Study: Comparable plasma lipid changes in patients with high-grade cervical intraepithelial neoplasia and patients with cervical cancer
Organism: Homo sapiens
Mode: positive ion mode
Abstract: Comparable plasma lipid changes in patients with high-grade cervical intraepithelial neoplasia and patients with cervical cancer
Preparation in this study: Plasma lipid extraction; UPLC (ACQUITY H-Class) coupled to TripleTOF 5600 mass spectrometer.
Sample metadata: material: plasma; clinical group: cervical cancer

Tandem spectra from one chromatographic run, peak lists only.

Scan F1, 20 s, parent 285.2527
m/z: 59.0622 | I: 35
m/z: 181.0164 | I: 35
m/z: 222.9765 | I: 50
m/z: 226.1269 | I: 35
m/z: 229.1882 | I: 35
m/z: 243.8933 | I: 35
m/z: 257.2169 | I: 35
m/z: 267.2077 | I: 35
m/z: 285.2491 | I: 100

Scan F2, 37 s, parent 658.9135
m/z: 133.0830 | I: 3
m/z: 650.3845 | I: 10
m/z: 658.9050 | I: 77
m/z: 658.9122 | I: 76
m/z: 658.9195 | I: 100

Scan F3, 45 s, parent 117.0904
m/z: 54.9901 | I: 24
m/z: 59.0544 | I: 24
m/z: 59.0588 | I: 49
m/z: 59.0675 | I: 49
m/z: 72.0435 | I: 76
m/z: 74.0967 | I: 76
m/z: 74.0991 | I: 49
m/z: 75.0985 | I: 49
m/z: 75.1022 | I: 76
m/z: 98.9781 | I: 100

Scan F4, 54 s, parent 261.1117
m/z: 59.0613 | I: 4
m/z: 59.0678 | I: 4
m/z: 179.8741 | I: 4
m/z: 200.9634 | I: 4
m/z: 200.9935 | I: 4
m/z: 201.0075 | I: 4
m/z: 201.0956 | I: 4
m/z: 201.9742 | I: 4
m/z: 261.1111 | I: 100

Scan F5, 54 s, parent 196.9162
m/z: 95.0831 | I: 4
m/z: 113.0348 | I: 23
m/z: 152.9275 | I: 9
m/z: 155.0771 | I: 27
m/z: 155.0824 | I: 14
m/z: 196.9180 | I: 100

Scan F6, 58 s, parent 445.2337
m/z: 59.0613 | I: 5
m/z: 59.0667 | I: 11
m/z: 341.0153 | I: 11
m/z: 429.0936 | I: 17
m/z: 445.2313 | I: 100
m/z: 445.2403 | I: 67

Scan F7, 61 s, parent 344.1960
m/z: 59.0622 | I: 31
m/z: 286.1399 | I: 21
m/z: 327.0000 | I: 21
m/z: 327.0102 | I: 26
m/z: 327.0792 | I: 42
m/z: 327.1993 | I: 47
m/z: 327.2044 | I: 31
m/z: 327.2121 | I: 47
m/z: 344.2006 | I: 100

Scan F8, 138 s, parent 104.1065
m/z: 58.0663 | I: 12
m/z: 60.0774 | I: 4
m/z: 60.0839 | I: 8
m/z: 60.0894 | I: 8
m/z: 61.0538 | I: 4
m/z: 61.0836 | I: 4
m/z: 62.0492 | I: 4
m/z: 62.0536 | I: 4
m/z: 104.1047 | I: 54
m/z: 104.1076 | I: 100

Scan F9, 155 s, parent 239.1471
m/z: 84.0814 | I: 7
m/z: 89.0646 | I: 7
m/z: 133.0834 | I: 29
m/z: 133.0867 | I: 15
m/z: 180.9731 | I: 7
m/z: 195.1260 | I: 7
m/z: 197.1007 | I: 7
m/z: 221.9128 | I: 4
m/z: 222.1802 | I: 4
m/z: 239.1488 | I: 100

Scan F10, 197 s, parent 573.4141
m/z: 146.9128 | I: 5
m/z: 256.9522 | I: 5
m/z: 453.1702 | I: 10
m/z: 469.1075 | I: 5
m/z: 469.2177 | I: 5
m/z: 475.1308 | I: 5
m/z: 480.3467 | I: 10
m/z: 513.1264 | I: 10
m/z: 573.4111 | I: 100
m/z: 573.4213 | I: 74

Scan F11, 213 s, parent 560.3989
m/z: 59.0590 | I: 10
m/z: 74.1006 | I: 5
m/z: 315.2376 | I: 5
m/z: 396.1245 | I: 5
m/z: 412.3211 | I: 5
m/z: 428.9505 | I: 5
m/z: 439.7600 | I: 5
m/z: 456.1646 | I: 5
m/z: 560.3956 | I: 100
m/z: 560.4056 | I: 60

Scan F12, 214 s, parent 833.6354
m/z: 538.2990 | I: 5
m/z: 648.6858 | I: 5
m/z: 728.1324 | I: 5
m/z: 740.7719 | I: 5
m/z: 751.1330 | I: 5
m/z: 771.6903 | I: 5
m/z: 771.8787 | I: 5
m/z: 833.6275 | I: 91
m/z: 833.6357 | I: 80
m/z: 833.6438 | I: 100

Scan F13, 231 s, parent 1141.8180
m/z: 906.3526 | I: 3
m/z: 913.7818 | I: 3
m/z: 937.8343 | I: 3
m/z: 1020.0266 | I: 3
m/z: 1024.1235 | I: 3
m/z: 1035.8086 | I: 3
m/z: 1048.6486 | I: 3
m/z: 1141.8031 | I: 100
m/z: 1141.8126 | I: 66
m/z: 1141.8221 | I: 63

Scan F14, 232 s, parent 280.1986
m/z: 149.0215 | I: 99
m/z: 149.0250 | I: 71
m/z: 149.0302 | I: 25
m/z: 150.0253 | I: 100
m/z: 150.0288 | I: 86
m/z: 150.0357 | I: 17
m/z: 205.0763 | I: 14
m/z: 205.0844 | I: 19
m/z: 206.0852 | I: 43
m/z: 206.0933 | I: 37

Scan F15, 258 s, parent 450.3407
m/z: 59.0601 | I: 20
m/z: 59.0644 | I: 20
m/z: 433.4187 | I: 5
m/z: 450.3382 | I: 60
m/z: 450.3472 | I: 100

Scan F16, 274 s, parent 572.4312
m/z: 73.9412 | I: 3
m/z: 563.9034 | I: 6
m/z: 563.9202 | I: 9
m/z: 563.9336 | I: 12
m/z: 572.4238 | I: 30
m/z: 572.4306 | I: 100

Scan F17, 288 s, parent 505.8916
m/z: 86.1078 | I: 4
m/z: 497.3619 | I: 9
m/z: 497.3682 | I: 32
m/z: 497.3745 | I: 32
m/z: 497.3808 | I: 14
m/z: 497.3871 | I: 14
m/z: 505.8900 | I: 100

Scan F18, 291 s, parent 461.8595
m/z: 341.0104 | I: 29
m/z: 429.0677 | I: 22
m/z: 429.0853 | I: 29
m/z: 445.1007 | I: 22
m/z: 445.1066 | I: 86
m/z: 445.1156 | I: 78
m/z: 445.1215 | I: 100
m/z: 453.3537 | I: 29
m/z: 461.8557 | I: 50
m/z: 461.8618 | I: 71

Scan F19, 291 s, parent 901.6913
m/z: 155.0860 | I: 5
m/z: 689.6117 | I: 5
m/z: 737.2767 | I: 5
m/z: 751.4119 | I: 5
m/z: 775.8249 | I: 5
m/z: 777.6835 | I: 5
m/z: 779.9034 | I: 5
m/z: 795.7463 | I: 5
m/z: 796.7789 | I: 5
m/z: 901.6934 | I: 100

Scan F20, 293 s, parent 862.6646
m/z: 385.3835 | I: 5
m/z: 817.6491 | I: 5
m/z: 862.6609 | I: 100
m/z: 862.6733 | I: 95

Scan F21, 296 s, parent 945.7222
m/z: 400.7473 | I: 4
m/z: 471.0438 | I: 4
m/z: 647.6393 | I: 4
m/z: 742.4190 | I: 4
m/z: 777.7429 | I: 4
m/z: 800.7323 | I: 4
m/z: 801.4121 | I: 4
m/z: 945.7095 | I: 100
m/z: 945.7183 | I: 96
m/z: 945.7356 | I: 74

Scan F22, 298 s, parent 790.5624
m/z: 184.0668 | I: 5
m/z: 772.5572 | I: 15
m/z: 790.5646 | I: 100

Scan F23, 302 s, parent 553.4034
m/z: 104.1093 | I: 6
m/z: 124.9968 | I: 6
m/z: 356.0847 | I: 6
m/z: 364.1469 | I: 6
m/z: 426.3097 | I: 6
m/z: 429.7912 | I: 6
m/z: 432.1729 | I: 6
m/z: 452.3889 | I: 6
m/z: 553.3978 | I: 100
m/z: 553.4077 | I: 100

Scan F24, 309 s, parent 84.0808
m/z: 83.8871 | I: 10
m/z: 84.0425 | I: 5
m/z: 84.0774 | I: 55
m/z: 84.0800 | I: 100
m/z: 84.0891 | I: 25
m/z: 84.0995 | I: 15
m/z: 84.1150 | I: 5

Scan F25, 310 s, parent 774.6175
m/z: 177.1086 | I: 4
m/z: 281.0484 | I: 4
m/z: 713.0757 | I: 4
m/z: 714.5592 | I: 4
m/z: 723.1697 | I: 4
m/z: 729.6090 | I: 8
m/z: 774.6097 | I: 100
m/z: 774.6176 | I: 92

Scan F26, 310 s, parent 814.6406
m/z: 770.8354 | I: 20
m/z: 796.5042 | I: 30
m/z: 796.5520 | I: 50
m/z: 814.6458 | I: 100

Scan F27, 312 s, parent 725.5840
m/z: 248.0731 | I: 5
m/z: 725.5777 | I: 78
m/z: 725.5853 | I: 100

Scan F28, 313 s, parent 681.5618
m/z: 681.4589 | I: 20
m/z: 681.4737 | I: 45
m/z: 681.4810 | I: 55
m/z: 681.4884 | I: 100
m/z: 681.4995 | I: 65
m/z: 681.5179 | I: 45
m/z: 681.5400 | I: 50
m/z: 681.5474 | I: 25
m/z: 681.5585 | I: 40
m/z: 681.5770 | I: 30

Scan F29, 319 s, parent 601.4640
m/z: 415.9232 | I: 5
m/z: 423.0999 | I: 5
m/z: 541.1735 | I: 5
m/z: 541.2819 | I: 5
m/z: 557.9125 | I: 5
m/z: 593.4283 | I: 9
m/z: 599.6052 | I: 9
m/z: 601.4576 | I: 100
m/z: 601.4680 | I: 52

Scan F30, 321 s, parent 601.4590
m/z: 85.0998 | I: 5
m/z: 201.1655 | I: 5
m/z: 497.1222 | I: 5
m/z: 519.3345 | I: 5
m/z: 526.4163 | I: 5
m/z: 541.8382 | I: 5
m/z: 543.2237 | I: 5
m/z: 548.5219 | I: 5
m/z: 601.4583 | I: 100
m/z: 601.4653 | I: 59
